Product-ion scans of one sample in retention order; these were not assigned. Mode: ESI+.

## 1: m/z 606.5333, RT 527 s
mz 117.090 abund 26
mz 173.152 abund 33
mz 175.134 abund 18
mz 231.200 abund 44
mz 262.207 abund 18
mz 291.134 abund 27
mz 293.237 abund 18
mz 298.734 abund 19
mz 356.782 abund 23
mz 365.136 abund 49
mz 366.138 abund 32
mz 368.141 abund 18
mz 371.237 abund 21
mz 424.827 abund 18
mz 490.890 abund 20
mz 554.333 abund 19
mz 572.435 abund 18
mz 597.952 abund 75
mz 598.464 abund 100
mz 598.959 abund 74
mz 600.428 abund 57
mz 601.450 abund 19

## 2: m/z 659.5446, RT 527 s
mz 115.075 abund 16
mz 117.090 abund 22
mz 157.123 abund 34
mz 158.125 abund 13
mz 215.164 abund 11
mz 233.174 abund 28
mz 235.157 abund 13
mz 262.259 abund 10
mz 283.266 abund 9
mz 309.281 abund 9
mz 365.135 abund 15
mz 429.276 abund 12
mz 610.523 abund 9
mz 647.983 abund 14
mz 648.481 abund 25
mz 648.999 abund 11
mz 650.458 abund 10
mz 650.967 abund 14
mz 656.493 abund 100
mz 656.997 abund 60
mz 657.492 abund 81
mz 658.002 abund 19

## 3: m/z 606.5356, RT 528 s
mz 115.112 abund 34
mz 117.090 abund 16
mz 173.153 abund 35
mz 231.194 abund 28
mz 233.176 abund 23
mz 251.184 abund 11
mz 272.197 abund 18
mz 289.237 abund 12
mz 291.213 abund 11
mz 298.739 abund 19
mz 347.281 abund 12
mz 365.137 abund 32
mz 366.139 abund 29
mz 427.314 abund 11
mz 445.306 abund 13
mz 540.403 abund 12
mz 597.955 abund 100
mz 598.457 abund 35
mz 598.952 abund 23
mz 600.434 abund 53
mz 600.938 abund 28
mz 601.433 abund 14

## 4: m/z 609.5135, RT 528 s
mz 115.115 abund 6
mz 117.091 abund 11
mz 173.152 abund 26
mz 174.152 abund 5
mz 214.152 abund 6
mz 231.195 abund 11
mz 269.715 abund 9
mz 272.696 abund 9
mz 299.243 abund 9
mz 301.221 abund 9
mz 330.733 abund 6
mz 597.949 abund 19
mz 598.456 abund 16
mz 598.957 abund 15
mz 599.473 abund 7
mz 600.427 abund 7
mz 600.936 abund 13
mz 601.431 abund 8
mz 606.469 abund 75
mz 606.970 abund 100
mz 607.471 abund 31
mz 607.973 abund 16

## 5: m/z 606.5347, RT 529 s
mz 115.111 abund 22
mz 117.090 abund 31
mz 173.153 abund 46
mz 174.157 abund 13
mz 175.132 abund 18
mz 231.194 abund 12
mz 233.177 abund 19
mz 243.177 abund 17
mz 269.720 abund 15
mz 291.221 abund 10
mz 298.739 abund 23
mz 299.242 abund 11
mz 301.216 abund 13
mz 327.761 abund 17
mz 365.136 abund 23
mz 366.138 abund 10
mz 485.342 abund 11
mz 597.955 abund 100
mz 598.457 abund 78
mz 598.955 abund 51
mz 600.430 abund 41
mz 600.932 abund 24

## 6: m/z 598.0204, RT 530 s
mz 115.112 abund 41
mz 117.091 abund 48
mz 173.154 abund 100
mz 174.154 abund 18
mz 175.133 abund 21
mz 214.153 abund 28
mz 231.194 abund 74
mz 233.173 abund 25
mz 241.199 abund 17
mz 243.173 abund 19
mz 251.189 abund 15
mz 269.718 abund 40
mz 270.222 abund 33
mz 289.238 abund 21
mz 298.739 abund 48
mz 299.239 abund 14
mz 301.212 abund 26
mz 327.765 abund 31
mz 328.263 abund 21
mz 347.276 abund 24
mz 356.780 abund 21
mz 405.325 abund 25

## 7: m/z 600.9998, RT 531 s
mz 115.111 abund 42
mz 117.091 abund 24
mz 173.153 abund 61
mz 214.155 abund 31
mz 231.195 abund 46
mz 233.175 abund 20
mz 241.198 abund 16
mz 243.175 abund 23
mz 251.187 abund 12
mz 269.719 abund 25
mz 270.217 abund 14
mz 289.236 abund 25
mz 298.741 abund 23
mz 301.217 abund 16
mz 327.765 abund 16
mz 328.261 abund 19
mz 365.137 abund 25
mz 405.321 abund 23
mz 597.953 abund 85
mz 598.457 abund 100
mz 598.959 abund 43
mz 599.450 abund 19

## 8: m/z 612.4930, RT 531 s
mz 115.111 abund 5
mz 117.090 abund 4
mz 173.153 abund 14
mz 185.134 abund 4
mz 214.155 abund 8
mz 231.196 abund 4
mz 243.176 abund 4
mz 255.156 abund 3
mz 272.195 abund 5
mz 600.430 abund 7
mz 600.931 abund 13
mz 601.430 abund 6
mz 601.938 abund 3
mz 608.947 abund 54
mz 609.447 abund 100
mz 609.950 abund 69
mz 610.451 abund 26
mz 610.947 abund 5

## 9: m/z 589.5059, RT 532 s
mz 115.112 abund 29
mz 117.092 abund 58
mz 173.154 abund 100
mz 174.157 abund 16
mz 175.132 abund 37
mz 203.160 abund 12
mz 217.177 abund 12
mz 231.195 abund 59
mz 232.195 abund 16
mz 233.176 abund 38
mz 234.180 abund 11
mz 289.236 abund 15
mz 290.233 abund 13
mz 291.220 abund 28
mz 337.103 abund 12
mz 349.260 abund 22
mz 350.259 abund 11
mz 407.298 abund 11
mz 408.303 abund 11
mz 465.341 abund 21
mz 523.385 abund 12
mz 524.386 abund 16

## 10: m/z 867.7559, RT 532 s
mz 115.111 abund 100
mz 117.090 abund 44
mz 118.095 abund 23
mz 159.137 abund 36
mz 173.154 abund 52
mz 231.193 abund 81
mz 232.196 abund 22
mz 233.173 abund 58
mz 270.226 abund 28
mz 283.266 abund 60
mz 290.232 abund 24
mz 291.209 abund 22
mz 333.241 abund 24
mz 349.281 abund 22
mz 349.980 abund 22
mz 371.246 abund 22
mz 407.310 abund 30
mz 424.335 abund 22
mz 611.936 abund 64
mz 785.595 abund 26
mz 863.060 abund 27
mz 864.700 abund 26

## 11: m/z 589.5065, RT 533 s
mz 101.095 abund 8
mz 115.074 abund 17
mz 115.111 abund 42
mz 116.116 abund 9
mz 117.092 abund 43
mz 173.154 abund 100
mz 174.156 abund 11
mz 175.132 abund 45
mz 203.161 abund 14
mz 231.193 abund 21
mz 232.196 abund 11
mz 233.175 abund 43
mz 262.200 abund 12
mz 289.239 abund 10
mz 291.215 abund 29
mz 309.229 abund 11
mz 349.258 abund 22
mz 407.299 abund 18
mz 465.343 abund 15
mz 523.384 abund 11
mz 581.420 abund 10
mz 587.745 abund 11

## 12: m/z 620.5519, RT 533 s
mz 115.111 abund 16
mz 117.092 abund 14
mz 173.154 abund 42
mz 181.050 abund 11
mz 231.196 abund 31
mz 233.168 abund 12
mz 347.279 abund 11
mz 365.131 abund 12
mz 367.145 abund 15
mz 597.951 abund 23
mz 608.913 abund 14
mz 609.434 abund 15
mz 611.971 abund 30
mz 612.473 abund 39
mz 612.982 abund 14
mz 616.934 abund 100
mz 617.436 abund 56
mz 617.936 abund 93
mz 618.298 abund 19
mz 618.433 abund 80
mz 618.496 abund 17
mz 618.928 abund 26

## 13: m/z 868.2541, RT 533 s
mz 109.067 abund 29
mz 115.112 abund 98
mz 116.117 abund 29
mz 117.092 abund 100
mz 159.137 abund 46
mz 173.153 abund 96
mz 174.155 abund 42
mz 175.132 abund 30
mz 214.154 abund 35
mz 231.161 abund 28
mz 231.193 abund 43
mz 232.196 abund 33
mz 233.179 abund 70
mz 255.160 abund 31
mz 283.258 abund 61
mz 313.202 abund 29
mz 337.096 abund 29
mz 365.138 abund 45
mz 596.491 abund 43
mz 611.431 abund 54
mz 617.415 abund 34
mz 848.839 abund 29

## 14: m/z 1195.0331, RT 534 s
mz 115.114 abund 100
mz 117.093 abund 79
mz 173.161 abund 73
mz 217.105 abund 64
mz 347.259 abund 64
mz 385.234 abund 70
mz 427.219 abund 67
mz 611.408 abund 42
mz 612.415 abund 67
mz 612.930 abund 58
mz 928.656 abund 67
mz 1146.057 abund 64
mz 1174.050 abund 73
mz 1177.875 abund 85
mz 1190.258 abund 70
mz 1192.152 abund 61

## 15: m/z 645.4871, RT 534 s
mz 107.967 abund 9
mz 202.099 abund 8
mz 270.219 abund 8
mz 394.802 abund 8
mz 429.289 abund 10
mz 522.686 abund 8
mz 611.423 abund 100
mz 611.927 abund 81
mz 612.423 abund 28
mz 612.929 abund 12
mz 619.912 abund 10
mz 625.914 abund 12
mz 626.388 abund 8
mz 626.921 abund 11
mz 637.152 abund 8
mz 638.799 abund 13
mz 639.133 abund 8
mz 642.410 abund 9
mz 642.486 abund 19
mz 642.829 abund 28
mz 643.161 abund 14
mz 643.406 abund 9

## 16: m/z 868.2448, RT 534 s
mz 115.112 abund 43
mz 117.093 abund 28
mz 157.122 abund 23
mz 159.135 abund 23
mz 173.152 abund 100
mz 174.162 abund 38
mz 175.131 abund 22
mz 185.128 abund 27
mz 203.152 abund 22
mz 231.192 abund 22
mz 232.190 abund 22
mz 233.180 abund 31
mz 255.231 abund 20
mz 290.232 abund 26
mz 371.235 abund 22
mz 465.343 abund 22
mz 603.425 abund 22
mz 611.419 abund 47
mz 653.923 abund 22
mz 786.545 abund 37
mz 818.097 abund 22
mz 863.282 abund 22

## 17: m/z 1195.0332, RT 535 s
mz 117.091 abund 95
mz 173.146 abund 100
mz 191.144 abund 90
mz 347.286 abund 86
mz 385.765 abund 90
mz 611.416 abund 100
mz 612.409 abund 100
mz 656.457 abund 90
mz 909.333 abund 95
mz 1124.486 abund 95
mz 1161.467 abund 100

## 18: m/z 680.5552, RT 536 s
mz 251.043 abund 6
mz 283.266 abund 5
mz 327.077 abund 15
mz 337.104 abund 54
mz 338.108 abund 13
mz 365.134 abund 100
mz 366.139 abund 33
mz 367.144 abund 13
mz 383.140 abund 21
mz 384.144 abund 7
mz 439.199 abund 23
mz 440.207 abund 12
mz 495.264 abund 12
mz 496.272 abund 6
mz 551.327 abund 5
mz 611.426 abund 13
mz 611.922 abund 14
mz 612.415 abund 9
mz 612.916 abund 6
mz 663.453 abund 54
mz 664.452 abund 21
mz 665.457 abund 9

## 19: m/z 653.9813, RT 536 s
mz 109.094 abund 4
mz 117.087 abund 4
mz 234.182 abund 4
mz 291.982 abund 4
mz 337.104 abund 100
mz 337.153 abund 4
mz 337.195 abund 4
mz 338.107 abund 28
mz 339.113 abund 8
mz 339.289 abund 7
mz 340.116 abund 5
mz 458.247 abund 4
mz 515.196 abund 4
mz 603.532 abund 5
mz 611.423 abund 31
mz 611.673 abund 4
mz 611.925 abund 39
mz 612.419 abund 9
mz 612.933 abund 10
mz 623.914 abund 5
mz 629.878 abund 4
mz 651.553 abund 7

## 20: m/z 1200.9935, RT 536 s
mz 177.089 abund 51
mz 366.073 abund 39
mz 445.157 abund 41
mz 563.443 abund 43
mz 605.963 abund 41
mz 610.916 abund 45
mz 611.442 abund 47
mz 611.898 abund 51
mz 611.928 abund 33
mz 612.421 abund 27
mz 788.069 abund 45
mz 811.820 abund 43
mz 1155.636 abund 49
mz 1195.883 abund 57
mz 1196.907 abund 100
mz 1197.904 abund 39
mz 1198.927 abund 39
mz 1199.492 abund 37

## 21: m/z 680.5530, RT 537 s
mz 157.122 abund 4
mz 206.136 abund 4
mz 215.167 abund 3
mz 327.077 abund 16
mz 337.105 abund 57
mz 338.109 abund 12
mz 339.110 abund 3
mz 365.135 abund 100
mz 366.139 abund 37
mz 367.139 abund 5
mz 383.140 abund 20
mz 439.206 abund 17
mz 440.205 abund 4
mz 495.264 abund 5
mz 496.266 abund 4
mz 607.390 abund 4
mz 611.425 abund 17
mz 611.921 abund 7
mz 612.422 abund 4
mz 663.455 abund 50
mz 664.456 abund 26
mz 665.455 abund 7

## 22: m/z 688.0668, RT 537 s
mz 107.967 abund 12
mz 157.120 abund 15
mz 215.166 abund 17
mz 254.217 abund 12
mz 261.705 abund 12
mz 341.217 abund 13
mz 349.200 abund 15
mz 365.134 abund 11
mz 608.936 abund 17
mz 611.426 abund 37
mz 611.923 abund 42
mz 612.432 abund 14
mz 612.933 abund 16
mz 616.393 abund 11
mz 677.005 abund 20
mz 678.343 abund 13
mz 679.485 abund 11
mz 685.436 abund 83
mz 685.515 abund 100
mz 686.020 abund 83
mz 686.439 abund 63
mz 686.521 abund 39

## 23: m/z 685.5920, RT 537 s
mz 99.080 abund 18
mz 108.085 abund 18
mz 115.074 abund 21
mz 157.125 abund 39
mz 233.173 abund 26
mz 251.177 abund 24
mz 262.207 abund 21
mz 283.275 abund 24
mz 353.224 abund 17
mz 366.137 abund 19
mz 371.173 abund 18
mz 553.338 abund 19
mz 611.418 abund 100
mz 611.925 abund 66
mz 612.430 abund 46
mz 631.205 abund 21
mz 665.465 abund 28
mz 677.000 abund 38
mz 678.530 abund 18
mz 679.479 abund 32
mz 681.848 abund 30
mz 683.516 abund 24

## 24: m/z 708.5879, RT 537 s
mz 135.002 abund 5
mz 147.112 abund 4
mz 148.122 abund 7
mz 175.131 abund 4
mz 327.075 abund 7
mz 337.103 abund 6
mz 365.135 abund 100
mz 366.140 abund 23
mz 367.138 abund 9
mz 383.140 abund 17
mz 384.138 abund 7
mz 439.203 abund 21
mz 440.209 abund 7
mz 455.273 abund 4
mz 495.262 abund 17
mz 496.260 abund 12
mz 607.390 abund 4
mz 611.432 abund 10
mz 663.455 abund 28
mz 664.459 abund 20
mz 665.458 abund 7
mz 692.370 abund 4

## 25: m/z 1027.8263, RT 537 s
mz 207.133 abund 8
mz 365.136 abund 100
mz 365.195 abund 7
mz 366.141 abund 24
mz 367.137 abund 10
mz 610.407 abund 9
mz 610.936 abund 9
mz 611.420 abund 5
mz 611.491 abund 8
mz 611.925 abund 9
mz 664.480 abund 9
mz 664.608 abund 7
mz 665.952 abund 7
mz 685.433 abund 13
mz 686.434 abund 5
mz 712.743 abund 9
mz 825.536 abund 8
mz 853.317 abund 7
mz 953.708 abund 8
mz 1025.702 abund 8

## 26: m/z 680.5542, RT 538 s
mz 327.077 abund 11
mz 337.105 abund 45
mz 338.107 abund 7
mz 339.107 abund 3
mz 365.136 abund 100
mz 366.138 abund 23
mz 383.140 abund 10
mz 439.204 abund 10
mz 495.266 abund 5
mz 496.272 abund 5
mz 611.429 abund 3
mz 663.455 abund 36
mz 664.458 abund 17
mz 665.466 abund 7

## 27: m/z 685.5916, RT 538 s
mz 115.073 abund 44
mz 117.090 abund 35
mz 157.121 abund 98
mz 175.132 abund 43
mz 215.160 abund 37
mz 365.130 abund 34
mz 398.898 abund 35
mz 496.273 abund 37
mz 554.344 abund 31
mz 599.444 abund 33
mz 609.418 abund 40
mz 611.424 abund 100
mz 611.927 abund 85
mz 612.420 abund 41
mz 613.110 abund 33
mz 664.447 abund 58
mz 665.463 abund 51
mz 676.997 abund 91
mz 677.499 abund 41
mz 682.861 abund 32
mz 683.511 abund 45
mz 683.983 abund 36

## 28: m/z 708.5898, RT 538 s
mz 175.150 abund 4
mz 211.164 abund 4
mz 251.047 abund 3
mz 327.078 abund 12
mz 365.136 abund 100
mz 366.139 abund 20
mz 367.147 abund 4
mz 383.142 abund 30
mz 384.154 abund 6
mz 439.204 abund 34
mz 440.205 abund 4
mz 441.217 abund 4
mz 495.267 abund 18
mz 496.270 abund 6
mz 607.384 abund 4
mz 663.454 abund 35
mz 664.453 abund 15
mz 690.561 abund 4

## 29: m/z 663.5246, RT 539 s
mz 107.963 abund 17
mz 173.151 abund 20
mz 251.190 abund 16
mz 289.163 abund 16
mz 289.216 abund 16
mz 299.742 abund 17
mz 327.075 abund 100
mz 337.109 abund 36
mz 383.144 abund 77
mz 384.146 abund 16
mz 389.280 abund 16
mz 439.205 abund 50
mz 439.658 abund 16
mz 440.204 abund 39
mz 551.329 abund 28
mz 607.399 abund 50
mz 608.389 abund 72
mz 609.409 abund 16
mz 610.412 abund 16
mz 611.426 abund 16
mz 619.432 abund 18
mz 663.528 abund 23

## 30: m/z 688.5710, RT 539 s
mz 115.112 abund 8
mz 157.120 abund 20
mz 158.128 abund 12
mz 215.162 abund 9
mz 233.173 abund 16
mz 235.160 abund 12
mz 253.201 abund 8
mz 264.178 abund 9
mz 365.135 abund 14
mz 561.212 abund 9
mz 611.424 abund 24
mz 611.629 abund 9
mz 611.926 abund 14
mz 612.424 abund 10
mz 677.000 abund 20
mz 677.494 abund 9
mz 685.435 abund 65
mz 685.512 abund 89
mz 686.018 abund 100
mz 686.440 abund 69
mz 686.513 abund 86
mz 687.021 abund 24

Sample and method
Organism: Homo sapiens
Instrument: maXis
Study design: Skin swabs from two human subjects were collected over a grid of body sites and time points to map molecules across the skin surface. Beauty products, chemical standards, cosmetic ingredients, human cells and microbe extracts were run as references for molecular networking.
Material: skin swab
Project: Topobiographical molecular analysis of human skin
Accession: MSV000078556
